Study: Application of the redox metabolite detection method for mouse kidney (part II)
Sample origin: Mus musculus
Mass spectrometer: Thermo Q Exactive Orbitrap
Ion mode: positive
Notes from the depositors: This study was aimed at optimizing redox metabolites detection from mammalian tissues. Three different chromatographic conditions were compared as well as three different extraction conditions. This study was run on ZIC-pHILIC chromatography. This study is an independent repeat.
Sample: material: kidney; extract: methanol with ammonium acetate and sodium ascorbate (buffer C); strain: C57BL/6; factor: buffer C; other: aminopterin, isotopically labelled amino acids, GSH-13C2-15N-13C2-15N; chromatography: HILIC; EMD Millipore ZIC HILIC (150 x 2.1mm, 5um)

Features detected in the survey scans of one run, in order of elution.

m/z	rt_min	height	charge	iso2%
830.129	7.22	3.8e5	1	-
147.076	7.22	3.2e5	-	-
175.126	7.22	1.9e5	-	-
256.048	7.22	1.5e5	-	-
116.064	7.22	1.4e5	-	-
299.160	7.22	1.3e5	-	-
329.098	7.22	1.2e5	-	-
705.582	7.22	1.1e5	-	-
289.139	7.22	1.1e5	-	-
374.149	7.22	9.8e4	-	-
824.116	7.22	9.4e4	-	-
380.155	7.22	8.7e4	-	-
808.147	7.24	1.2e6	1	10
227.114	7.24	7.5e5	1	-
307.059	7.24	6.5e5	1	-
266.113	7.24	4.4e5	-	-
280.121	7.24	4.4e5	-	-
325.124	7.24	3.2e5	-	-
329.041	7.24	2.5e5	-	-
384.187	7.24	2.4e5	-	-
368.191	7.24	2.0e5	-	-
205.101	7.24	1.8e5	-	-
164.074	7.24	1.4e5	-	-
345.015	7.24	1.3e5	-	-
247.166	7.24	1.2e5	-	-
388.154	7.24	9.6e4	-	-
87.463	7.24	9.4e4	-	-
258.127	7.24	8.2e4	-	-
439.101	7.26	1.2e6	1	-
348.070	7.26	1.2e6	-	-
308.134	7.26	4.1e5	-	-
457.112	7.26	3.8e5	-	-
87.351	7.26	2.9e5	-	-
352.117	7.26	2.7e5	-	-
87.349	7.26	2.2e5	-	-
262.103	7.26	1.2e5	-	-
285.095	7.26	1.2e5	-	-
270.144	7.26	1.0e5	-	-
221.095	7.26	9.3e4	-	-
952.631	7.26	9.1e4	-	-
